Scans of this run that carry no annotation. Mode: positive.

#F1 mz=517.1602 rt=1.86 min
441.0885 37
381.0705 40
366.1082 418
365.1053 220
354.0991 999
354.0553 51
345.0923 41
335.3202 83
281.0703 143
273.0718 52
175.0427 45
174.0382 114
129.0544 37
85.0288 80

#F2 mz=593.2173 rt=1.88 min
407.8714 42
335.3790 51
335.3137 177
335.2755 53
291.1179 346
291.0033 43
240.9903 49
152.0566 62
140.0681 999
125.0761 46
119.8828 38
82.9221 70

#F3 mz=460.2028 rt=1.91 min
335.3567 145
335.3148 86
152.0565 51
147.0766 47
129.1024 49
118.0864 999
86.0970 35
72.0814 285
70.9663 34
61.8857 35
56.9655 31

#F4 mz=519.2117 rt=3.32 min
475.6916 46
473.2068 999
353.1629 632
351.8677 51
335.3967 55
335.3312 91
335.2901 126
335.2383 83
335.1529 356
328.7047 51
322.2682 49
311.1529 124
293.1422 564
275.1322 295

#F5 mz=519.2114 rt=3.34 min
519.2097 44
473.2057 999
455.1956 42
371.1745 56
353.1631 617
339.1469 24
335.1527 287
321.1372 47
311.1534 95
293.1422 526
275.1311 254

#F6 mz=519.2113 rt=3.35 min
473.2055 999
455.1939 25
371.1736 58
353.1628 583
335.1526 286
321.1358 29
311.1523 75
293.1420 590
278.2616 21
275.1316 253

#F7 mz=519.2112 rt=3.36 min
519.2137 43
473.2051 999
455.1939 29
371.1740 76
353.1624 545
335.1527 241
311.1525 105
293.1423 509
275.1320 251
234.1285 26
186.9221 30

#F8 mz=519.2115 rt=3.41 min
473.2029 114
424.1474 73
353.1635 999
339.1477 715
335.3353 197
335.2912 99
335.1518 248
321.1373 920
311.1534 339
309.1372 105
303.1279 109
293.1423 815
275.1315 440
265.0260 61

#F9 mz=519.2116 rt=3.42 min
473.2068 65
357.1584 37
353.1631 999
339.1477 636
335.1533 254
329.1645 50
321.1370 949
311.1527 363
303.1257 176
293.1422 723
275.1316 478
265.0228 92
205.0024 59
158.9956 35

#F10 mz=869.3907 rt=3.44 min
628.3220 32
605.9468 37
457.2406 186
435.1983 59
435.1387 999
273.0862 108
182.0500 25
173.9519 29

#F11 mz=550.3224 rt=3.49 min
550.3215 381
424.1447 37
351.0637 30
335.2961 100
335.2563 51
271.6962 38
135.9516 27
118.0864 999
82.9226 29
65.0401 28

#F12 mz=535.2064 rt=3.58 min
489.1999 756
453.1808 135
396.6703 43
369.1589 152
351.1470 138
335.2732 175
335.2324 52
309.1361 183
291.1283 81
119.0901 228
118.0864 999

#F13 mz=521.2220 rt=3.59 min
521.2206 999
503.2101 135
489.1942 608
475.2198 46
463.1765 47
405.1365 107
361.1121 69
335.2773 85
333.0789 139
229.0699 35
171.0262 76
169.0470 34
163.0754 71
131.0492 118

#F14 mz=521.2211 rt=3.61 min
521.2204 999
503.2097 108
489.1939 672
487.2153 35
463.1794 44
405.1362 115
361.1106 65
333.0791 146
318.0922 36
229.0683 40
171.0264 84
169.0470 51
141.0520 44
131.0489 30

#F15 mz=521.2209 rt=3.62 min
521.2203 999
504.2181 36
503.2094 114
489.1938 675
463.1777 44
405.1365 116
361.1101 55
333.0790 151
318.0921 33
289.0901 32
229.0677 46
171.0264 76
169.0470 54
141.0502 36

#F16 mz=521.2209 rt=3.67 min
521.2203 999
503.2077 110
489.1956 203
405.1371 64
361.1101 97
333.0789 124
318.0912 56
301.0891 61
259.0789 57
257.1028 56
171.0265 121
169.0469 129
163.0756 87
131.0490 162

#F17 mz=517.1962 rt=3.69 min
517.1960 188
471.1899 999
453.1795 99
381.1211 157
363.1495 42
351.1490 50
333.1346 47
327.1479 102
309.1368 151
291.1264 120
255.0906 70
237.0281 313
219.0177 278
170.9953 39

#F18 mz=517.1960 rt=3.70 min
517.1942 193
489.1997 47
471.1896 999
453.1794 95
381.1213 174
351.1476 32
327.1476 72
309.1367 179
291.1278 92
255.0899 70
237.0789 77
237.0280 292
219.0175 302
86.0970 39

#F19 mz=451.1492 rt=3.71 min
405.1418 175
387.1315 125
335.2372 61
289.1548 139
271.1438 183
239.0594 112
229.0381 470
219.0175 513
187.0273 166
177.0068 567
169.0171 76
158.9962 999
119.0859 88
98.9762 67

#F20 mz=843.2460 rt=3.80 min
577.1544 159
311.0626 999
293.0521 54
279.0366 158
124.9375 21

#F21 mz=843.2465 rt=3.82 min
577.1543 140
311.0626 999
293.0519 45
279.0365 147

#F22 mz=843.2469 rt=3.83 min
778.5018 58
577.1533 214
439.7732 57
401.6960 61
311.0628 999
279.0367 184
265.8327 49
261.2431 46

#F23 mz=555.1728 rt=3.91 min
289.0807 999
272.0781 39
257.0545 37
234.0260 99
231.0388 24
202.0363 210
120.9662 330

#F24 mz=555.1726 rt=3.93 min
289.0808 999
272.0781 39
257.0547 44
234.0263 77
202.0364 207
120.9662 310

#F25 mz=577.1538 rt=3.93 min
311.0628 999
293.0522 41
279.0356 86
256.0084 81
253.0204 21
239.0062 69
224.0182 41
223.0104 56
142.9480 229
124.9376 123

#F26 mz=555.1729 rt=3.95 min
393.1406 114
289.0807 999
272.0778 31
257.0542 120
234.0258 90
231.0391 21
202.0364 164
178.1674 24
120.9662 277

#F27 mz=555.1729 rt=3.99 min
289.0806 999
272.0780 45
234.0260 104
231.0388 25
202.0363 192
201.0286 23
120.9662 367

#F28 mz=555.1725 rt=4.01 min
289.0808 999
272.0784 40
234.0262 83
202.0364 219
120.9662 326

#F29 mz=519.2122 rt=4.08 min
473.2055 999
455.1936 141
437.1869 53
353.1633 974
339.1480 329
335.1532 298
329.1634 75
321.1373 514
311.1528 253
303.1265 70
293.1420 769
275.1315 367
265.0227 58
163.0758 48

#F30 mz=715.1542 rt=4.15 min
715.1599 168
551.1083 177
541.1020 478
533.0955 164
413.0747 415
395.0639 999
377.0538 648
359.0452 196
351.0385 201
257.0325 213
249.0278 219
239.0225 330
231.0168 404
147.0439 418

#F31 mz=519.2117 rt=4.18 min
473.2041 99
353.1631 719
339.1478 999
329.1625 61
321.1371 526
311.1525 309
303.1272 88
293.1421 310
275.1315 129
265.0227 193
205.0016 119
177.0075 70
158.9967 111
144.9807 61

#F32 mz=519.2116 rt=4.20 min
473.2047 358
353.1632 989
339.1477 999
335.1519 73
329.1627 87
321.1372 500
311.1524 409
303.1264 74
293.1422 302
275.1310 129
265.0229 171
205.0015 126
158.9965 75
144.9809 56

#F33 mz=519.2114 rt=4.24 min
519.2065 49
473.2057 640
455.1943 22
371.1731 22
353.1631 999
339.1475 23
335.1526 384
329.1632 86
311.1526 475
293.1420 448
275.1312 105

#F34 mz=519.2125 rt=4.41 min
487.1557 45
473.2057 999
471.1829 25
455.1972 47
437.1856 21
353.1632 914
335.1537 76
329.1638 63
311.1526 432
309.1387 47
293.1421 257
275.1319 45
163.0754 62
137.0598 24

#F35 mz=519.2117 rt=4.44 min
519.2110 29
473.2054 999
455.1955 70
353.1631 468
335.1534 45
329.1631 65
311.1526 302
309.1379 27
293.1420 153
275.1327 22
163.0749 26

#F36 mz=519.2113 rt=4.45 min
519.2059 35
473.2054 999
455.1958 79
437.1863 36
371.1748 33
353.1633 494
353.1206 26
335.1523 35
329.1628 95
311.1524 291
309.1377 33
293.1420 124
163.0757 66
137.0595 37

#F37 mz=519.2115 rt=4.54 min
473.2054 999
455.1939 99
437.1847 25
353.1630 49
335.1522 112
329.1631 61
311.1530 175
309.1374 22
293.1420 230
275.1315 86
118.0862 35

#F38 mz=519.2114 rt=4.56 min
519.2094 54
473.2054 999
455.1942 130
353.1611 56
335.1519 102
329.1620 54
311.1528 168
309.1375 27
293.1420 197
275.1311 40
118.0863 35

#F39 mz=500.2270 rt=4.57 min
335.2832 28
268.1407 39
250.1293 41
234.1347 999
222.1349 82
206.1406 59
205.1319 287
204.1240 186
195.0745 29
176.0933 28
136.0615 121
135.1166 27
95.0860 48
93.0702 47

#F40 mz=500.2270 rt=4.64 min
500.2215 24
286.2017 54
268.1405 20
250.1292 66
234.1346 999
222.1337 54
206.1394 25
205.1317 160
204.1245 96
136.0618 201
135.1170 25
93.0702 24

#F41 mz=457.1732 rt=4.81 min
457.1709 100
425.1416 48
411.1686 999
309.1352 33
289.0529 26
287.0368 27
237.0281 30
219.0181 28

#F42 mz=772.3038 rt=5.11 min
531.9363 46
339.1091 68
333.3562 44
323.7158 50
309.0961 227
291.0863 992
273.0753 88
245.0807 177
209.0817 137
177.0547 999
167.0338 855
165.0542 77
147.0440 688
97.0289 310

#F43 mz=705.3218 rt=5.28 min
705.3207 60
439.2298 999
289.0808 435
257.0547 197
120.9663 41

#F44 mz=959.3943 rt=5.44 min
725.2830 92
589.1574 50
491.1904 126
471.3460 46
453.3364 29
453.0349 32
407.3313 26
355.0550 50
334.9178 73
257.0910 999
129.0546 34
120.9662 106
85.0289 51
81.0704 33

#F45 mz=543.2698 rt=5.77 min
543.2664 163
511.2416 153
357.1415 88
289.0809 999
277.1780 53
257.0547 567
255.0757 68
172.0000 28
133.9152 36
120.9665 140
83.0241 31
78.0974 24
73.8927 22
50.0410 27

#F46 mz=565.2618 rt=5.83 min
565.2624 999
422.2005 64
184.0733 200
110.1047 65
109.1012 72
105.1109 75
104.1074 223
86.0968 72

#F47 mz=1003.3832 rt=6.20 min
521.1678 94
495.1899 308
477.1790 730
476.1940 43
453.1792 651
435.1686 999
363.1110 263
333.1377 21
315.1256 66
291.1259 118
273.1154 22
261.0799 32
237.0279 77
219.0179 74

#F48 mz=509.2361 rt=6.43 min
509.2328 999
491.2250 90
465.2415 302
464.2378 13
447.2326 41
423.2325 47
376.2886 17
315.8339 12
289.0527 218
271.0427 34
245.0627 24
220.2552 13
60.0287 11
52.9513 9

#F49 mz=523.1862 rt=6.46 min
479.1968 195
460.2473 33
455.1978 40
437.1847 999
379.1429 30
359.1532 90
335.1543 32
317.1422 724
293.1428 97
275.1321 94
219.0173 50
201.0074 39
173.0124 77
158.9961 43

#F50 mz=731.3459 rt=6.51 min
731.3448 200
713.3342 88
645.2720 999
643.3001 31
633.2681 27
605.2405 165
603.2604 50
563.2325 32
549.2093 25
535.1956 37
493.1537 59
483.2198 26
363.0871 84
347.0948 72

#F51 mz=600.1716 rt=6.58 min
443.9836 35
369.3516 37
340.2931 89
317.2108 592
305.2130 47
299.1989 57
289.2198 34
239.1795 43
213.1480 36
155.0700 125
147.0440 999
145.8777 30
119.0506 38
95.0860 42

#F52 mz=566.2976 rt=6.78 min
566.2967 999
457.2098 45
361.1673 84
342.1547 90
337.1699 55
319.1580 200
265.1794 38
219.0172 40
191.0223 34
177.0071 39
173.0122 48
158.9963 49
152.0565 249
135.0804 40

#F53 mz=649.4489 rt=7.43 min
369.2241 50
339.2148 28
299.1823 77
297.1682 25
283.1519 47
269.1717 87
253.1404 627
251.1248 27
223.1300 999
207.0987 519
193.1195 347
177.0882 891
131.1069 49
59.0498 38

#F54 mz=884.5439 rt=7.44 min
884.5435 999
852.5178 77
607.2523 39
606.2462 281
605.2388 388
574.2208 51
562.2571 78
547.2333 101
546.2229 32
545.2180 340
534.2247 96
533.2180 190
517.2227 34
474.2056 34

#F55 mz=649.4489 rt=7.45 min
369.2247 44
339.2128 21
299.1827 77
283.1509 44
269.1719 78
253.1405 620
251.1244 26
223.1300 999
207.0988 528
193.1195 364
177.0882 959
131.1066 58
59.0499 36

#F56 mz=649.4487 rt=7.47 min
369.2247 52
299.1824 74
283.1511 37
269.1717 79
253.1404 585
251.1252 27
223.1300 999
207.0987 514
193.1195 380
177.0882 929
131.1066 43
59.0499 38

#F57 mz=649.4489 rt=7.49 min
369.2242 47
299.1817 71
297.1667 22
283.1512 45
269.1717 81
253.1404 618
251.1249 24
223.1299 999
207.0988 575
193.1195 378
177.0882 959
131.1069 51
59.0499 41

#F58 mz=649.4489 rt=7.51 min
369.2244 56
299.1826 76
297.1672 26
283.1507 29
269.1718 78
253.1404 581
251.1252 25
223.1299 999
207.0987 571
193.1195 375
177.0882 966
131.1066 52
59.0499 37

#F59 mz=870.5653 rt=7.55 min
870.5640 999
838.5397 30
593.2750 30
592.2676 229
591.2596 111
560.2413 17
548.2773 66
533.2543 57
531.2384 116
520.2463 97
519.2387 124
492.2525 29
460.2249 22
459.2178 41

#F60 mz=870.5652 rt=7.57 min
870.5642 999
838.5377 38
593.2768 29
592.2675 239
591.2602 105
560.2408 18
548.2784 60
533.2537 48
531.2390 126
520.2469 95
519.2388 139
492.2515 26
460.2266 26
459.2179 33

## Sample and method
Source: Paeonia
Acquired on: Orbitrap Fusion
Sample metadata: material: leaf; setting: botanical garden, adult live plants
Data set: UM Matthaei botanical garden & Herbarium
